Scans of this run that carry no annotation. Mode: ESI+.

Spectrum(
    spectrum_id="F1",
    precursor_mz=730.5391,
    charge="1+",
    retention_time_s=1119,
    peakList=[(417.2336, 0.108), (422.0011, 0.027), (447.9187, 0.033), (450.3093, 0.026), (465.9038, 0.026), (468.1073, 0.061), (476.1414, 1.000), (494.0900, 0.804), (502.2781, 0.060), (504.3086, 0.042), (520.1075, 0.070), (547.3107, 0.137), (680.5405, 0.040), (681.0947, 0.038)]
)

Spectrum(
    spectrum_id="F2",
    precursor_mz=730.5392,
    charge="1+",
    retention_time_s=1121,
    peakList=[(311.1234, 0.080), (417.1751, 0.033), (420.0114, 0.046), (449.9434, 0.059), (466.1401, 0.036), (476.1398, 1.000), (494.1238, 0.484), (520.2211, 0.030), (547.2625, 0.111), (670.5051, 0.022), (680.6698, 0.048), (712.5532, 0.078)]
)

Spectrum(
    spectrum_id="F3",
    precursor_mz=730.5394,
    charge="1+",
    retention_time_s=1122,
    peakList=[(419.7485, 0.022), (448.3730, 0.036), (449.9568, 0.052), (476.0852, 1.000), (494.1408, 0.711), (502.4356, 0.061), (502.9750, 0.020), (520.1304, 0.159), (545.4669, 0.020), (546.9501, 0.107), (547.4700, 0.074), (680.7767, 0.172)]
)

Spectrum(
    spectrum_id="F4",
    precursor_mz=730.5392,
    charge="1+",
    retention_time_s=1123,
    peakList=[(237.0199, 0.027), (416.7784, 0.033), (448.3648, 0.039), (450.3984, 0.042), (475.7388, 0.122), (476.2402, 1.000), (494.0923, 0.644), (502.1115, 0.099), (520.0886, 0.042), (522.2653, 0.066), (547.1831, 0.095), (547.6888, 0.037), (680.5516, 0.029), (694.4658, 0.033)]
)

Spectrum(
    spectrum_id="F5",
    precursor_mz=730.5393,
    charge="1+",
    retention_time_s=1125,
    peakList=[(237.0789, 0.021), (417.1724, 0.026), (468.0937, 0.032), (476.1071, 1.000), (494.1240, 0.498), (501.9668, 0.045), (520.3190, 0.035), (522.4512, 0.038), (544.3735, 0.037), (547.3010, 0.156), (669.9260, 0.045), (680.7128, 0.095), (711.3115, 0.021), (720.2333, 0.032)]
)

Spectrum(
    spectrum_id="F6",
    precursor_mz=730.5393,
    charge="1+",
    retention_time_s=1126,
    peakList=[(236.8645, 0.021), (419.8433, 0.020), (448.2958, 0.023), (450.3310, 0.065), (468.2336, 0.082), (476.1349, 1.000), (493.5548, 0.034), (494.2040, 0.715), (520.0284, 0.021), (522.4167, 0.026), (547.2064, 0.141), (680.7131, 0.068)]
)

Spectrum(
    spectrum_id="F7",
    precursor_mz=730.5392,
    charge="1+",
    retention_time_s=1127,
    peakList=[(416.8842, 0.046), (448.1479, 0.081), (450.0059, 0.034), (474.2045, 0.033), (476.1395, 0.911), (478.3335, 0.030), (492.0994, 0.052), (494.1369, 1.000), (496.0991, 0.043), (502.0862, 0.145), (547.3140, 0.117), (671.4772, 0.038), (680.6547, 0.039), (711.6291, 0.105)]
)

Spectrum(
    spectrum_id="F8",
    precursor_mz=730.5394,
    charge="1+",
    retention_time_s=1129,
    peakList=[(419.8913, 0.037), (448.0917, 0.066), (450.0047, 0.034), (468.1548, 0.044), (476.1366, 1.000), (494.0573, 0.555), (520.0662, 0.116), (547.3262, 0.082), (680.7657, 0.037)]
)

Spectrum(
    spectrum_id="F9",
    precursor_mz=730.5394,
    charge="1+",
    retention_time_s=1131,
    peakList=[(298.3349, 0.054), (352.3854, 0.033), (420.0058, 0.047), (447.8920, 0.075), (450.1253, 0.134), (466.1464, 0.081), (474.4635, 0.051), (476.1239, 0.996), (491.9204, 0.026), (494.0754, 1.000), (501.8492, 0.058), (520.3281, 0.054), (547.1969, 0.074), (680.5352, 0.095)]
)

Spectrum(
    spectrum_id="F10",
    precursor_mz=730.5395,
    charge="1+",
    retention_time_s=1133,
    peakList=[(311.3804, 0.031), (419.9433, 0.029), (447.8354, 0.048), (450.1565, 0.046), (468.1686, 0.087), (476.1123, 1.000), (492.0345, 0.036), (494.1620, 0.738), (496.3195, 0.038), (520.1780, 0.039), (547.2748, 0.149), (573.0887, 0.050), (666.1957, 0.051), (680.5325, 0.053)]
)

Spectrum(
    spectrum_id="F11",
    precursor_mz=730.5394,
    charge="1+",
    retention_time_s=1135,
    peakList=[(448.1805, 0.148), (450.0899, 0.130), (476.1491, 1.000), (478.2056, 0.062), (479.2780, 0.049), (492.0651, 0.052), (494.0664, 0.469), (502.2037, 0.036), (504.2300, 0.040), (520.3648, 0.048), (522.4482, 0.030), (547.2792, 0.075), (680.5660, 0.094), (712.0233, 0.027)]
)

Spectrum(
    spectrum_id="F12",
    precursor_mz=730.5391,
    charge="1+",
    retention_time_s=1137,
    peakList=[(236.9849, 0.026), (389.1160, 0.023), (450.0755, 0.148), (468.1619, 0.027), (476.1472, 1.000), (476.6784, 0.027), (492.3425, 0.035), (494.0609, 0.491), (502.1790, 0.052), (520.0941, 0.046), (547.3994, 0.085)]
)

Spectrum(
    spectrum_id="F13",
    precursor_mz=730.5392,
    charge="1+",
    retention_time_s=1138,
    peakList=[(237.0170, 0.029), (311.2252, 0.027), (448.0668, 0.117), (450.5449, 0.024), (473.1491, 0.026), (474.3764, 0.025), (476.1010, 1.000), (492.5074, 0.027), (494.1434, 0.573), (519.9052, 0.062), (520.4650, 0.027), (547.2791, 0.134), (680.4337, 0.093), (712.5231, 0.029)]
)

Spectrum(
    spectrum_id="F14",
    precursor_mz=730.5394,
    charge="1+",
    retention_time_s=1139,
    peakList=[(448.4251, 0.051), (450.1570, 0.065), (468.1165, 0.050), (474.3241, 0.084), (476.0940, 1.000), (476.6936, 0.083), (478.2124, 0.062), (494.0639, 0.700), (494.6701, 0.056), (502.3568, 0.054), (504.1794, 0.048), (547.1963, 0.255), (602.3654, 0.055), (680.8708, 0.040)]
)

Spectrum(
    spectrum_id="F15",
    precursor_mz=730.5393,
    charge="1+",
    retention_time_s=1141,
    peakList=[(448.1062, 0.029), (474.2181, 0.041), (475.2453, 0.022), (476.1482, 1.000), (478.1750, 0.041), (492.4430, 0.045), (494.0506, 0.649), (501.6920, 0.022), (502.4199, 0.083), (504.3552, 0.022), (520.2972, 0.028), (547.3383, 0.144), (680.6571, 0.067)]
)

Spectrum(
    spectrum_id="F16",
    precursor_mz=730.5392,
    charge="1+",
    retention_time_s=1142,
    peakList=[(236.9988, 0.073), (294.0569, 0.039), (442.6540, 0.060), (450.1169, 0.028), (468.2285, 0.111), (474.0357, 0.038), (476.1754, 1.000), (492.0234, 0.033), (493.5453, 0.033), (494.0955, 0.940), (502.1431, 0.058), (520.3052, 0.091), (547.2999, 0.178), (679.8675, 0.033)]
)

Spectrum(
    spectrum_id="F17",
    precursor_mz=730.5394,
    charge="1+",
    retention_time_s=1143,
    peakList=[(417.2659, 0.029), (448.4220, 0.037), (450.0710, 0.050), (468.0050, 0.048), (473.9906, 0.031), (476.1171, 1.000), (492.3011, 0.045), (494.1827, 0.811), (498.4646, 0.040), (502.1633, 0.066), (547.4776, 0.159), (601.8605, 0.081), (680.8077, 0.090), (714.7286, 0.056)]
)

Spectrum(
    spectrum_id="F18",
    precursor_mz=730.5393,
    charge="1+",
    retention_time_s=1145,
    peakList=[(340.9696, 0.041), (355.3546, 0.033), (448.1895, 0.085), (450.2658, 0.063), (476.1735, 0.830), (494.0416, 1.000), (496.2284, 0.109), (502.1368, 0.129), (504.0871, 0.045), (520.0429, 0.077), (547.2995, 0.102), (571.5654, 0.060), (668.8585, 0.032), (680.8892, 0.076)]
)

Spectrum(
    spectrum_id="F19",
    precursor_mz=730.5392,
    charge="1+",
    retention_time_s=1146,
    peakList=[(448.1089, 0.119), (450.2409, 0.079), (466.3998, 0.039), (474.1982, 0.072), (476.1823, 1.000), (478.2132, 0.061), (494.0915, 0.470), (502.1495, 0.051), (518.7847, 0.031), (520.1063, 0.156), (520.8191, 0.024), (536.4487, 0.025), (547.2496, 0.113), (680.7363, 0.066)]
)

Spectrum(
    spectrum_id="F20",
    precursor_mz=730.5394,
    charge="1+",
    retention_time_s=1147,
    peakList=[(448.1674, 0.039), (450.2064, 0.064), (468.1185, 0.030), (476.1795, 1.000), (478.1957, 0.107), (492.2836, 0.083), (494.0714, 0.622), (502.1835, 0.097), (504.0820, 0.026), (520.0319, 0.062), (522.5447, 0.044), (547.1686, 0.089), (680.8983, 0.058), (711.1960, 0.025)]
)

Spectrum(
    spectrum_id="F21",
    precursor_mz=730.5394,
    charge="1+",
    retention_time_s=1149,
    peakList=[(450.2071, 0.115), (473.7093, 0.024), (475.4492, 0.055), (476.1037, 1.000), (478.1116, 0.134), (492.2345, 0.029), (494.1310, 0.917), (502.2047, 0.105), (503.9285, 0.057), (520.1250, 0.086), (522.1755, 0.053), (547.2986, 0.195), (609.2587, 0.060), (680.5552, 0.063)]
)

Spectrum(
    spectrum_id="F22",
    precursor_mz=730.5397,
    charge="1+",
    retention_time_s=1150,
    peakList=[(450.2050, 0.150), (468.0839, 0.050), (474.3152, 0.037), (476.0919, 1.000), (478.1428, 0.075), (492.1917, 0.034), (494.1309, 0.557), (502.0494, 0.127), (504.2517, 0.044), (520.0402, 0.042), (522.0284, 0.028), (547.1532, 0.129), (622.8717, 0.032), (680.2894, 0.034)]
)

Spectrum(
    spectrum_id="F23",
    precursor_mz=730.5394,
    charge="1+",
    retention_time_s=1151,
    peakList=[(444.6561, 0.030), (450.0278, 0.053), (474.1187, 0.055), (476.1617, 1.000), (478.1835, 0.149), (492.0641, 0.174), (494.0630, 0.856), (502.3449, 0.046), (520.0749, 0.049), (546.9778, 0.058), (580.0004, 0.056), (671.1546, 0.033), (680.0048, 0.041), (680.6726, 0.104)]
)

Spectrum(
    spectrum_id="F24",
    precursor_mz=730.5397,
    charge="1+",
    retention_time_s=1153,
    peakList=[(449.7379, 0.040), (450.3958, 0.046), (474.2266, 0.096), (476.0923, 1.000), (478.1768, 0.053), (491.5026, 0.040), (494.0884, 0.739), (494.7209, 0.061), (496.1463, 0.070), (502.3079, 0.047), (504.1242, 0.060), (519.9061, 0.078), (547.1130, 0.122), (680.3970, 0.160)]
)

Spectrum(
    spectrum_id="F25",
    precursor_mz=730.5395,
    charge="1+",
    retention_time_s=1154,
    peakList=[(311.1384, 0.073), (450.3286, 0.049), (468.0672, 0.087), (474.2573, 0.193), (476.1390, 1.000), (478.2292, 0.186), (492.0001, 0.091), (494.1425, 0.959), (502.1078, 0.044), (519.9723, 0.048), (522.0988, 0.029), (547.4500, 0.111), (622.9357, 0.032), (680.5831, 0.132)]
)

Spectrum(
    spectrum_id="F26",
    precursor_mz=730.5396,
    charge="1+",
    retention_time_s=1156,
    peakList=[(450.1665, 0.080), (466.2105, 0.040), (474.0391, 0.158), (476.1684, 1.000), (478.2089, 0.096), (491.9751, 0.149), (492.5430, 0.039), (494.3117, 0.747), (496.1147, 0.057), (547.0781, 0.068), (601.6608, 0.066), (670.1510, 0.039), (680.5675, 0.337), (711.2804, 0.123)]
)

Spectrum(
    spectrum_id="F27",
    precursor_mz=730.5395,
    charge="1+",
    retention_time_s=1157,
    peakList=[(236.9023, 0.223), (450.1160, 0.119), (468.2090, 0.096), (474.1978, 0.197), (476.2069, 1.000), (478.1997, 0.170), (492.1472, 0.090), (494.1121, 0.772), (504.3975, 0.079), (547.1328, 0.081), (666.2704, 0.097), (680.1046, 0.312), (680.6974, 0.781), (712.4155, 0.091)]
)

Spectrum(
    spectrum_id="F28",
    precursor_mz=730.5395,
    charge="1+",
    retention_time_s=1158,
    peakList=[(236.8904, 0.186), (450.2886, 0.056), (474.1797, 0.074), (475.7584, 0.044), (476.2863, 0.607), (478.0771, 0.073), (492.1014, 0.068), (494.1265, 0.514), (496.1304, 0.070), (520.0436, 0.060), (522.3759, 0.036), (547.2630, 0.099), (679.7681, 0.062), (680.6392, 1.000)]
)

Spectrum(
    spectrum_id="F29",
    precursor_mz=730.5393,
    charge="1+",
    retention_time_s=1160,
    peakList=[(236.9627, 0.268), (450.2875, 0.041), (468.1369, 0.028), (474.2484, 0.090), (476.1458, 0.472), (478.2884, 0.085), (492.1296, 0.022), (494.0952, 0.257), (496.0390, 0.038), (546.8253, 0.026), (679.5477, 0.023), (680.6244, 1.000), (712.3436, 0.024)]
)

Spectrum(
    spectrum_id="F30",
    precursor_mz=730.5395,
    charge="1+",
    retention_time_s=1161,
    peakList=[(236.9156, 0.135), (310.9919, 0.023), (450.0456, 0.027), (474.1039, 0.031), (476.1339, 0.215), (478.2108, 0.039), (494.1203, 0.198), (547.1377, 0.029), (679.7606, 0.020), (680.5881, 1.000), (681.1268, 0.036)]
)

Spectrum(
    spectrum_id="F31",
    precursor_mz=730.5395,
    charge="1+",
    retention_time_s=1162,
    peakList=[(236.9502, 0.228), (311.0208, 0.044), (474.0826, 0.039), (476.1282, 0.151), (492.1577, 0.025), (494.1363, 0.102), (547.5198, 0.023), (666.5131, 0.028), (679.8007, 0.029), (680.5967, 1.000), (681.1965, 0.046)]
)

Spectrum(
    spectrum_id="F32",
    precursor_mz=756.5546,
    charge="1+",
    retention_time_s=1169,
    peakList=[(474.0988, 0.166), (476.1022, 0.794), (492.2046, 0.317), (493.4161, 0.100), (494.1391, 0.500), (502.3224, 0.917), (503.8781, 0.362), (520.1162, 1.000), (521.9650, 0.122), (528.0181, 0.182), (573.0370, 0.251), (616.1592, 0.331), (697.2007, 0.123), (742.7517, 0.141)]
)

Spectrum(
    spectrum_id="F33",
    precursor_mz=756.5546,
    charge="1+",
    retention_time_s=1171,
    peakList=[(474.1680, 0.126), (476.1554, 1.000), (493.8781, 0.385), (494.4976, 0.083), (502.1512, 0.569), (503.9609, 0.070), (520.1169, 0.809), (522.2277, 0.073), (545.9581, 0.088), (549.2872, 0.070), (573.1581, 0.276), (615.2117, 0.092), (686.5265, 0.070), (697.3424, 0.202)]
)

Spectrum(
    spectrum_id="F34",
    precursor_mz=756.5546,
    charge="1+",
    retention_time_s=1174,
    peakList=[(474.1714, 0.091), (476.1449, 1.000), (482.3248, 0.073), (492.1756, 0.162), (494.1450, 0.492), (501.4061, 0.087), (502.0892, 0.957), (504.1506, 0.207), (519.6596, 0.092), (520.1680, 0.589), (522.2172, 0.123), (528.0439, 0.093), (573.1806, 0.217), (697.2964, 0.126)]
)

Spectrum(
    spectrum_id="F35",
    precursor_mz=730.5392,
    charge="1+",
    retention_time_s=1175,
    peakList=[(236.9034, 0.208), (310.8817, 0.030), (476.1853, 0.034), (494.1034, 0.028), (680.0758, 0.169), (680.6820, 1.000)]
)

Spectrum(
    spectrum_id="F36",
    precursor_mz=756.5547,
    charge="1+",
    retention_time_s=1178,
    peakList=[(474.1062, 0.313), (476.1018, 1.000), (478.2111, 0.192), (492.1984, 0.362), (494.2047, 0.408), (501.5515, 0.266), (502.2722, 0.498), (504.2034, 0.400), (520.1085, 0.777), (522.1024, 0.167), (528.2686, 0.123), (573.3423, 0.264), (630.1781, 0.151), (696.1269, 0.070)]
)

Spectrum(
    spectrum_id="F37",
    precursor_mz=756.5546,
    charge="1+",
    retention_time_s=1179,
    peakList=[(468.0905, 0.081), (474.1810, 0.233), (476.1284, 1.000), (492.2870, 0.170), (494.2503, 0.548), (500.0935, 0.147), (502.1902, 0.739), (504.3615, 0.206), (520.1782, 0.840), (521.6157, 0.139), (522.2483, 0.217), (573.2988, 0.119), (616.3981, 0.125), (640.0173, 0.110)]
)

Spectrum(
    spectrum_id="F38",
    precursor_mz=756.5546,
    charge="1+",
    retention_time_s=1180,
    peakList=[(450.1651, 0.130), (474.1721, 0.353), (476.1220, 1.000), (478.2378, 0.068), (491.9275, 0.109), (494.1022, 0.496), (502.1401, 0.713), (504.1775, 0.151), (520.2020, 0.485), (522.1887, 0.145), (528.3126, 0.208), (573.3447, 0.152), (696.3912, 0.095), (712.4738, 0.076)]
)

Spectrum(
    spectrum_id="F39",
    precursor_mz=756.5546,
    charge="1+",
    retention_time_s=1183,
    peakList=[(468.1067, 0.098), (474.0639, 0.166), (476.1543, 1.000), (491.9007, 0.144), (492.5270, 0.069), (494.0462, 0.387), (502.1167, 0.719), (504.2242, 0.239), (518.3227, 0.114), (520.1673, 0.565), (522.1111, 0.159), (528.3759, 0.113), (629.1298, 0.111), (697.1569, 0.102)]
)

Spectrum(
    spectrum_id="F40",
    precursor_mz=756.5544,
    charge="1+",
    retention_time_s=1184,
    peakList=[(445.6981, 0.154), (474.2099, 0.543), (476.2611, 0.924), (478.4134, 0.149), (492.4380, 0.163), (494.1606, 0.667), (502.1216, 1.000), (504.1674, 0.440), (520.1812, 0.757), (521.8641, 0.092), (528.1816, 0.101), (546.1343, 0.096), (573.1888, 0.239), (629.6525, 0.113)]
)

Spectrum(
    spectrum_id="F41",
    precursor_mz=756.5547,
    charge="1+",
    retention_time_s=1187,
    peakList=[(450.1321, 0.124), (474.0268, 0.172), (476.0886, 1.000), (478.1869, 0.108), (492.0241, 0.246), (494.1816, 0.482), (502.1685, 0.753), (504.2170, 0.197), (518.2313, 0.144), (519.9300, 0.492), (520.4664, 0.181), (522.0936, 0.106), (573.2105, 0.259), (697.2691, 0.091)]
)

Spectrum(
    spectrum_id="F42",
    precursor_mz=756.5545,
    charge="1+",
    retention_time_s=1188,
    peakList=[(473.9414, 0.223), (476.1516, 1.000), (478.2356, 0.313), (492.4362, 0.208), (494.1242, 0.443), (500.1949, 0.152), (502.0950, 0.577), (504.1942, 0.388), (520.0588, 0.727), (521.8961, 0.231), (528.3416, 0.151), (573.3231, 0.252), (615.3651, 0.171), (696.8893, 0.164)]
)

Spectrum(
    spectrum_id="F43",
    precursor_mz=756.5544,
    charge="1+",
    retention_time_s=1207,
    peakList=[(474.1466, 0.814), (476.3398, 0.146), (478.1731, 0.217), (492.0195, 0.153), (494.2156, 0.250), (496.1038, 0.280), (500.0424, 0.203), (502.1030, 0.125), (504.1006, 1.000), (518.1564, 0.156), (520.1855, 0.157), (522.2082, 0.382), (573.2944, 0.437), (696.1292, 0.121)]
)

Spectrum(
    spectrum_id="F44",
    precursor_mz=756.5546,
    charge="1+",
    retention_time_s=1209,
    peakList=[(474.2430, 0.493), (476.0702, 0.229), (478.1506, 0.309), (492.1573, 0.501), (500.2735, 0.403), (502.2241, 0.182), (504.1429, 1.000), (518.0764, 0.269), (520.2180, 0.147), (522.3513, 0.211), (549.5732, 0.088), (573.3325, 0.383), (615.2153, 0.143), (696.8347, 0.229)]
)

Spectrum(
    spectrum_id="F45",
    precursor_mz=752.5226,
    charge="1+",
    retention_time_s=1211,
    peakList=[(325.2509, 0.034), (569.2361, 0.191), (610.6906, 0.039), (611.2594, 0.417), (693.1085, 1.000)]
)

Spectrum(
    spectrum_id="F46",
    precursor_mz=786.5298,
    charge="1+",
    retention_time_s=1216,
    peakList=[(418.1667, 0.047), (431.1667, 0.040), (488.3333, 0.052), (601.3932, 0.657), (645.1705, 0.385), (658.9741, 0.127), (681.2500, 0.038), (743.2634, 1.000), (768.7921, 0.079)]
)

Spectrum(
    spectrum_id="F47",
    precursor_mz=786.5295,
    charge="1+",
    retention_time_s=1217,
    peakList=[(367.0833, 0.028), (475.4167, 0.021), (601.2839, 0.150), (623.2500, 0.033), (645.1996, 0.182), (660.3334, 0.020), (688.4275, 0.214), (699.4462, 0.079), (724.7917, 0.038), (727.1914, 0.161), (740.1287, 0.048), (743.1680, 1.000), (768.7500, 0.028)]
)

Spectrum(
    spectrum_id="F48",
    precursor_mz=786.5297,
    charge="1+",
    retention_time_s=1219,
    peakList=[(425.9167, 0.049), (442.2435, 0.251), (463.0000, 0.051), (464.1667, 0.095), (563.0000, 0.075), (588.2144, 0.117), (601.1933, 0.901), (645.2439, 0.473), (663.5489, 0.109), (727.0392, 0.166), (743.0511, 1.000), (743.5834, 0.113), (768.5834, 0.065)]
)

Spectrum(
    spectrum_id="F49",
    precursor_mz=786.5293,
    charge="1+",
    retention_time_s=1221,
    peakList=[(289.8755, 0.056), (361.1667, 0.030), (417.0000, 0.055), (464.2500, 0.037), (561.3611, 0.077), (601.0310, 1.000), (601.6646, 0.334), (644.7983, 0.084), (645.3900, 0.257), (688.3298, 0.095), (726.0499, 0.094), (727.3003, 0.078), (743.0993, 0.616), (743.6207, 0.148)]
)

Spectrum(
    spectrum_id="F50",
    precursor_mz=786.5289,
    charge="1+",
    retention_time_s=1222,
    peakList=[(426.0833, 0.063), (466.4416, 0.194), (580.5834, 0.070), (595.8334, 0.106), (601.2500, 0.061), (601.7500, 0.054), (645.3588, 0.421), (688.2023, 0.229), (715.2500, 0.055), (726.2500, 0.061), (727.4514, 0.241), (742.6970, 0.168), (743.2219, 1.000)]
)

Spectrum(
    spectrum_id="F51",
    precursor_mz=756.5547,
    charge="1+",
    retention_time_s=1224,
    peakList=[(448.2656, 0.090), (474.1493, 0.872), (476.1385, 0.113), (478.1671, 0.298), (492.1154, 0.624), (496.1520, 0.275), (499.7548, 0.108), (500.3037, 0.465), (504.1786, 1.000), (518.1384, 0.336), (521.6410, 0.173), (522.2286, 0.539), (573.2686, 0.193), (670.1664, 0.123)]
)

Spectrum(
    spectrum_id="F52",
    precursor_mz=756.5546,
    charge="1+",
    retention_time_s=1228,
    peakList=[(474.1067, 1.000), (476.0856, 0.274), (478.2472, 0.599), (492.1935, 0.569), (496.2218, 0.268), (500.1367, 0.625), (504.1921, 0.798), (504.8662, 0.119), (517.9570, 0.291), (520.1044, 0.107), (522.1099, 0.575), (532.3215, 0.222), (573.3018, 0.349), (616.3156, 0.272)]
)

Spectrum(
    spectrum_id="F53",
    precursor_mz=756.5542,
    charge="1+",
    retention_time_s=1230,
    peakList=[(473.9958, 0.358), (474.5054, 0.117), (478.2079, 0.463), (492.0124, 0.583), (494.1533, 0.240), (496.1102, 0.286), (500.1387, 0.645), (504.1460, 1.000), (518.1304, 0.238), (520.3667, 0.117), (522.0654, 0.427), (572.5861, 0.143), (573.3017, 0.212), (630.4852, 0.122)]
)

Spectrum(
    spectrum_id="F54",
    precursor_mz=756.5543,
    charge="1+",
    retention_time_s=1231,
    peakList=[(474.0579, 0.481), (476.2791, 0.155), (478.1021, 0.760), (492.0765, 0.392), (496.2175, 0.404), (499.9858, 0.301), (502.2722, 0.284), (504.1286, 1.000), (518.1586, 0.435), (522.1545, 0.774), (573.4025, 0.520), (609.4033, 0.115), (614.3558, 0.090), (655.3230, 0.102)]
)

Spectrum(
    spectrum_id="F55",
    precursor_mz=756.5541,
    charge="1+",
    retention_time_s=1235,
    peakList=[(473.9421, 0.489), (474.4897, 0.144), (476.0437, 0.094), (478.1697, 0.306), (492.0232, 0.568), (495.8249, 0.251), (496.3725, 0.086), (500.0813, 0.582), (502.2289, 0.197), (504.2333, 1.000), (518.2736, 0.362), (522.0347, 0.294), (573.1855, 0.316), (615.4117, 0.088)]
)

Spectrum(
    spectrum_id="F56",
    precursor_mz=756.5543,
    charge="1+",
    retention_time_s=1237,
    peakList=[(415.1425, 0.102), (474.1620, 0.873), (476.1564, 0.084), (478.2174, 0.346), (492.1601, 0.614), (494.2266, 0.110), (496.2869, 0.122), (500.1285, 0.362), (504.2834, 1.000), (517.8580, 0.157), (522.2175, 0.500), (573.0891, 0.401), (614.8991, 0.145), (696.2064, 0.148)]
)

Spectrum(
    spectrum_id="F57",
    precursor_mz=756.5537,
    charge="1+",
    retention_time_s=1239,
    peakList=[(278.3180, 0.133), (473.6907, 0.187), (474.3144, 0.676), (478.2447, 0.507), (491.9767, 1.000), (496.0205, 0.184), (500.0864, 0.944), (502.3239, 0.166), (504.0778, 0.977), (518.0453, 0.294), (520.2123, 0.124), (522.1604, 0.273), (573.1580, 0.430), (733.2921, 0.195)]
)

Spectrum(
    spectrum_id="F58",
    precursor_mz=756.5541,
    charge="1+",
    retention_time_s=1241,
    peakList=[(473.5202, 0.127), (474.1404, 1.000), (474.6768, 0.151), (476.2609, 0.193), (478.1854, 0.553), (492.1304, 0.867), (496.3481, 0.217), (500.2416, 0.521), (504.1662, 0.979), (518.1072, 0.197), (522.2518, 0.438), (573.3868, 0.421), (696.1088, 0.162), (697.2363, 0.163)]
)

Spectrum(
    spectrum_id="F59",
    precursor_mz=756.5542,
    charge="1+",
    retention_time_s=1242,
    peakList=[(364.9832, 0.132), (474.1603, 0.824), (475.9926, 0.215), (478.4447, 0.254), (492.2429, 0.859), (496.2136, 0.234), (500.2355, 0.329), (502.2748, 0.141), (504.2394, 1.000), (518.4090, 0.159), (522.1437, 0.259), (615.1089, 0.169), (696.2219, 0.188), (733.2123, 0.142)]
)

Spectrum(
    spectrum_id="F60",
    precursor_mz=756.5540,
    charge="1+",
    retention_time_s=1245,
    peakList=[(474.0542, 0.683), (478.1090, 0.407), (492.2115, 0.395), (496.0658, 0.138), (500.0621, 0.384), (504.3102, 1.000), (518.1063, 0.095), (519.9221, 0.112), (522.0482, 0.522), (573.4095, 0.270), (612.2292, 0.096), (695.7188, 0.152), (696.5563, 0.105), (697.2684, 0.115)]
)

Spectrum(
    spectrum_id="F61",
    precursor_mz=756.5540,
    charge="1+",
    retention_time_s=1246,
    peakList=[(474.0852, 1.000), (474.6867, 0.083), (476.1458, 0.104), (478.1481, 0.226), (492.0914, 0.451), (496.2678, 0.107), (504.1207, 0.805), (504.6891, 0.057), (518.2137, 0.135), (522.1111, 0.526), (573.3490, 0.183), (695.7772, 0.180), (696.3651, 0.179), (697.0068, 0.191)]
)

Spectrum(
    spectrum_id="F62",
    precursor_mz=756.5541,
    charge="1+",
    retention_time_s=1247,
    peakList=[(474.0745, 0.730), (477.9057, 0.287), (492.1377, 0.311), (500.3294, 0.232), (504.1583, 1.000), (518.0579, 0.146), (522.1561, 0.717), (573.2418, 0.250), (614.1165, 0.115), (615.1586, 0.166), (695.9330, 0.236), (696.6984, 0.183), (697.2688, 0.232), (733.7147, 0.139)]
)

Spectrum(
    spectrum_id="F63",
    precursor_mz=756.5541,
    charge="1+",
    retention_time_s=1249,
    peakList=[(474.1287, 1.000), (478.1802, 0.444), (492.1416, 0.531), (496.1598, 0.250), (500.1882, 0.158), (504.2431, 0.871), (517.7935, 0.255), (522.1318, 0.828), (572.3121, 0.095), (573.3918, 0.185), (615.2591, 0.328), (621.6971, 0.123), (696.1577, 0.488), (697.2299, 0.366)]
)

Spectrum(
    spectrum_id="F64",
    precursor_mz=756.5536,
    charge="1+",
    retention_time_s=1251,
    peakList=[(474.2423, 0.913), (478.3307, 0.285), (492.0077, 0.471), (496.1097, 0.117), (500.1870, 0.262), (504.2465, 0.716), (518.2413, 0.547), (521.9326, 0.309), (572.4006, 0.136), (573.2504, 0.257), (614.4465, 0.132), (615.2771, 0.130), (696.0759, 0.458), (697.0355, 1.000)]
)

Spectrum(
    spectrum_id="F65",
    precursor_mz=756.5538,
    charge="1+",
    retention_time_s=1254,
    peakList=[(419.1264, 0.117), (474.2262, 0.537), (478.0002, 0.085), (492.2005, 0.163), (496.4612, 0.081), (504.1959, 0.577), (518.0815, 0.428), (522.4105, 0.310), (573.3409, 0.424), (695.2045, 0.076), (695.9981, 0.103), (696.9976, 1.000), (697.6053, 0.089), (725.6895, 0.260)]
)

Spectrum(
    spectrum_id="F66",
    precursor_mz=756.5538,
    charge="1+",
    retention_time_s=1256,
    peakList=[(417.1101, 0.090), (462.6884, 0.358), (473.9554, 0.283), (474.4921, 0.180), (500.3680, 0.082), (518.1149, 0.215), (522.0969, 0.199), (572.1181, 0.096), (573.4991, 0.148), (696.0743, 0.248), (697.0814, 1.000), (707.3688, 0.081), (713.4528, 0.114), (738.2881, 0.086)]
)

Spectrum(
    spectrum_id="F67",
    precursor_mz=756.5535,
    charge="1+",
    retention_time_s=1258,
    peakList=[(474.1590, 0.109), (476.1673, 0.030), (478.1375, 0.113), (491.9877, 0.063), (496.7015, 0.029), (500.2429, 0.109), (503.1345, 0.024), (504.1760, 0.067), (572.5067, 0.025), (573.4879, 0.070), (615.5045, 0.055), (695.6971, 0.024), (697.1003, 1.000)]
)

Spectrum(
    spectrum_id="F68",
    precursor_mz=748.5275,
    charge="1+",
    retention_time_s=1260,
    peakList=[(359.0465, 0.067), (388.2178, 0.208), (390.1979, 1.000), (427.4531, 0.028), (562.9536, 0.035), (563.5757, 0.042), (629.7958, 0.044), (730.3002, 0.138)]
)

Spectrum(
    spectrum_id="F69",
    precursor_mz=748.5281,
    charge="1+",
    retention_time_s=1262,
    peakList=[(292.2274, 0.032), (343.0063, 0.033), (359.0684, 0.154), (362.1064, 0.056), (388.0082, 0.247), (390.1133, 1.000), (729.7098, 0.054), (730.3663, 0.134)]
)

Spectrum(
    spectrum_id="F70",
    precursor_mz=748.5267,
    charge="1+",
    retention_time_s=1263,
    peakList=[(292.3515, 0.086), (359.0551, 0.187), (361.1380, 0.034), (362.1867, 0.060), (388.2263, 0.250), (390.1591, 1.000), (478.2432, 0.027), (563.3315, 0.024), (607.3273, 0.049), (730.3472, 0.196)]
)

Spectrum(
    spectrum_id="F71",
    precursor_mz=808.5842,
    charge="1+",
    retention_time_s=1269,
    peakList=[(280.9471, 0.139), (476.0750, 0.273), (478.2863, 0.164), (494.2312, 0.193), (504.1398, 0.803), (522.0764, 1.000), (526.1751, 0.993), (544.1821, 0.453), (551.2666, 0.139), (554.3112, 0.391), (568.3152, 0.140), (570.4887, 0.181), (667.3619, 0.403), (785.1362, 0.144)]
)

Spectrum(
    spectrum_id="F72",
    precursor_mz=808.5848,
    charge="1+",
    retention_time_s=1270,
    peakList=[(476.1942, 0.178), (478.0092, 0.178), (478.5191, 0.209), (504.2487, 0.646), (522.2958, 0.891), (526.1820, 1.000), (544.1608, 0.558), (550.1206, 0.196), (552.0568, 0.389), (554.0691, 0.166), (570.2935, 0.514), (666.8697, 0.182), (667.3897, 0.609), (790.0126, 0.214)]
)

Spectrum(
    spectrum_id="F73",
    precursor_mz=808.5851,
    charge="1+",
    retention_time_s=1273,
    peakList=[(478.0260, 0.354), (495.9883, 0.069), (496.9546, 0.098), (504.0894, 0.765), (521.7550, 0.228), (522.2786, 0.896), (526.1645, 1.000), (543.9329, 0.228), (544.5646, 0.070), (552.1768, 0.148), (570.0461, 0.392), (598.3470, 0.086), (625.3622, 0.096), (667.2593, 0.120)]
)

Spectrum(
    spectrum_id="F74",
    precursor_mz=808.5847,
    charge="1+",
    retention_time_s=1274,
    peakList=[(476.2680, 0.046), (478.3306, 0.132), (504.2122, 0.737), (522.1144, 0.496), (526.1215, 1.000), (543.6508, 0.045), (544.2521, 0.140), (552.2413, 0.158), (556.2394, 0.038), (570.0180, 0.209), (623.3634, 0.052), (625.0970, 0.151), (635.1019, 0.051), (667.3141, 0.122)]
)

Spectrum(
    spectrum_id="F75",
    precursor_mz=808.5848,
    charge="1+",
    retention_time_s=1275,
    peakList=[(255.1022, 0.060), (478.2841, 0.240), (494.4674, 0.074), (504.1400, 0.391), (522.2180, 0.877), (524.2670, 0.045), (526.1104, 1.000), (544.3120, 0.279), (552.1195, 0.105), (570.2504, 0.256), (625.2096, 0.170), (667.2067, 0.125), (749.2169, 0.076), (758.7211, 0.053)]
)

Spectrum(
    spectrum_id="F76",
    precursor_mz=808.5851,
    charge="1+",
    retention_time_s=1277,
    peakList=[(445.1828, 0.157), (478.1426, 0.718), (504.2203, 0.818), (522.1678, 0.945), (526.1240, 1.000), (544.1162, 0.182), (552.2723, 0.213), (554.3337, 0.116), (570.2974, 0.225), (624.9399, 0.106), (625.4575, 0.236), (667.2450, 0.257), (747.1647, 0.208), (748.1564, 0.146)]
)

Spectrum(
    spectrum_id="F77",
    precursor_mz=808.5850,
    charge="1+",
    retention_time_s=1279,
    peakList=[(478.1404, 0.359), (479.5531, 0.069), (504.0826, 0.374), (504.5886, 0.097), (522.1460, 0.949), (526.1662, 1.000), (543.8325, 0.082), (551.9325, 0.114), (552.5562, 0.122), (554.0558, 0.080), (569.6804, 0.132), (570.3320, 0.267), (625.2695, 0.124), (667.5042, 0.088)]
)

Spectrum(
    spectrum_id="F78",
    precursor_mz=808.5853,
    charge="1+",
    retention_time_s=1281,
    peakList=[(478.2545, 0.198), (496.1335, 0.105), (504.0461, 0.177), (504.5468, 0.039), (522.1214, 1.000), (526.1978, 0.754), (543.9671, 0.115), (551.3493, 0.038), (552.1251, 0.173), (570.0837, 0.265), (593.2352, 0.033), (625.0375, 0.085), (666.9332, 0.050), (667.5162, 0.037)]
)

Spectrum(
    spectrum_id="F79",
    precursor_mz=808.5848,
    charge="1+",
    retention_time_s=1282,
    peakList=[(477.8073, 0.031), (478.3437, 0.151), (494.1404, 0.037), (496.3851, 0.046), (504.1418, 0.344), (522.1838, 0.679), (526.1113, 1.000), (544.2929, 0.055), (552.2589, 0.157), (554.3683, 0.037), (570.1776, 0.191), (625.2062, 0.125), (667.2066, 0.043), (789.6314, 0.027)]
)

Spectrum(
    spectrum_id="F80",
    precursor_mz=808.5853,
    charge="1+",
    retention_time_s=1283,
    peakList=[(339.2107, 0.042), (478.1982, 0.223), (496.1508, 0.107), (502.3214, 0.053), (504.1625, 1.000), (522.2191, 0.632), (526.2032, 0.768), (544.1525, 0.279), (551.9418, 0.190), (552.4670, 0.076), (554.1982, 0.056), (570.0368, 0.117), (625.2767, 0.182), (784.6379, 0.078)]
)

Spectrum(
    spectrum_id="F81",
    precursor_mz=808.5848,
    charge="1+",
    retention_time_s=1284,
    peakList=[(478.1815, 0.366), (496.1435, 0.192), (504.1572, 0.436), (522.1234, 1.000), (525.7084, 0.113), (526.2883, 0.845), (544.2328, 0.144), (552.3566, 0.387), (554.0677, 0.065), (569.9612, 0.342), (625.1752, 0.248), (634.5978, 0.073), (666.9817, 0.050), (720.1528, 0.056)]
)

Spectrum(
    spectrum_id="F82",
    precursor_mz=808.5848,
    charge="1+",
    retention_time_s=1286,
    peakList=[(238.1282, 0.043), (339.0513, 0.119), (478.0418, 0.273), (496.3188, 0.100), (504.1483, 0.722), (522.2010, 1.000), (526.1539, 0.675), (543.9639, 0.046), (552.0733, 0.185), (554.0262, 0.066), (569.9852, 0.117), (624.9274, 0.044), (625.4458, 0.113), (758.8677, 0.057)]
)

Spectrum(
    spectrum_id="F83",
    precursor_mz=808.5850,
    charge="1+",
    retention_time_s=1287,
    peakList=[(351.0064, 0.054), (445.0379, 0.045), (478.2240, 0.119), (496.2862, 0.128), (504.1508, 0.402), (522.1622, 0.861), (526.2189, 1.000), (528.0492, 0.045), (544.0474, 0.112), (551.9532, 0.243), (552.4614, 0.086), (570.1115, 0.239), (625.1480, 0.105), (634.6996, 0.080)]
)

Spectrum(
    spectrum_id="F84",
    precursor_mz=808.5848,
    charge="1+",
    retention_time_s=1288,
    peakList=[(339.1106, 0.049), (478.2414, 0.292), (496.0846, 0.343), (504.2988, 0.400), (522.1279, 0.915), (526.1547, 1.000), (544.1190, 0.175), (552.2504, 0.454), (570.0906, 0.164), (625.0380, 0.183), (625.7733, 0.060), (667.4766, 0.071), (745.4612, 0.067), (758.2488, 0.068)]
)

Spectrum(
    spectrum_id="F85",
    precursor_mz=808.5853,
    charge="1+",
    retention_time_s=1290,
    peakList=[(238.8312, 0.082), (478.1577, 0.254), (478.8625, 0.049), (495.9924, 0.174), (496.5183, 0.097), (504.2992, 0.602), (522.2018, 0.420), (525.7386, 0.069), (526.2596, 1.000), (544.1360, 0.231), (551.2775, 0.057), (552.1393, 0.382), (570.0130, 0.295), (799.2357, 0.113)]
)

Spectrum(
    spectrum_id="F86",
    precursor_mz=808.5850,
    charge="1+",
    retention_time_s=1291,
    peakList=[(339.1844, 0.036), (478.1049, 0.471), (496.2293, 0.414), (504.3674, 0.544), (521.4953, 0.047), (522.1762, 0.629), (526.1520, 1.000), (543.8710, 0.278), (552.2421, 0.327), (569.7196, 0.149), (570.2417, 0.176), (607.6312, 0.057), (624.8329, 0.117), (625.3420, 0.257)]
)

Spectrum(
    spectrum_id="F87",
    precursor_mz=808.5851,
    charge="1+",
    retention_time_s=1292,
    peakList=[(478.1769, 0.392), (495.7542, 0.088), (496.2659, 0.208), (504.1207, 0.817), (521.6375, 0.078), (522.2110, 0.959), (526.1967, 1.000), (526.7089, 0.095), (544.1801, 0.147), (552.1569, 0.560), (570.4136, 0.215), (624.7510, 0.062), (625.3753, 0.325), (690.0083, 0.158)]
)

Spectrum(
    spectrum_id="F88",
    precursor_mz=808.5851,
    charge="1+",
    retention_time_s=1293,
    peakList=[(477.8214, 0.222), (478.3420, 0.295), (496.0989, 0.462), (504.1870, 0.566), (522.1086, 0.638), (526.1451, 1.000), (528.5229, 0.071), (552.1448, 0.720), (570.2094, 0.273), (625.2289, 0.215), (667.2443, 0.083), (690.3439, 0.063), (691.1373, 0.058), (788.0572, 0.058)]
)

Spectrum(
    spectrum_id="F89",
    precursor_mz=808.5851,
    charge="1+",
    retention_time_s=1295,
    peakList=[(365.3935, 0.050), (478.1803, 0.419), (491.2435, 0.038), (495.7850, 0.034), (496.2874, 0.127), (504.1452, 0.715), (521.7610, 0.070), (522.3071, 0.350), (526.1644, 1.000), (544.2181, 0.122), (552.0989, 0.355), (570.1490, 0.304), (625.2100, 0.179), (790.6956, 0.048)]
)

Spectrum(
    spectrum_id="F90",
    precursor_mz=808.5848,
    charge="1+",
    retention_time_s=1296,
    peakList=[(447.9235, 0.072), (475.9362, 0.066), (478.1523, 0.199), (496.0848, 0.102), (504.1700, 0.368), (522.1393, 0.852), (526.0735, 1.000), (544.1252, 0.153), (546.2665, 0.051), (552.1552, 0.269), (554.0397, 0.053), (569.5786, 0.056), (570.2379, 0.104), (625.1596, 0.163)]
)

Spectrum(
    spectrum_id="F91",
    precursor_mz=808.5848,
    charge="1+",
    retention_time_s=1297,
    peakList=[(339.0663, 0.094), (478.1725, 0.364), (496.2227, 0.590), (504.2037, 1.000), (522.1334, 0.834), (522.6816, 0.051), (525.7245, 0.051), (526.2964, 0.488), (544.3437, 0.125), (552.1555, 0.700), (570.1230, 0.341), (625.0974, 0.169), (726.8663, 0.070), (761.9606, 0.079)]
)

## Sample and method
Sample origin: Homo sapiens
Preparation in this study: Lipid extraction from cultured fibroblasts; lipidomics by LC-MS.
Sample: material: fibroblast cells; treatment: mock infection
Study: MetaboLights MTBLS652 - GNPS Infection-Induced Peroxisome Biogenesis Is a Metabolic Strategy for Herpesvirus Replication
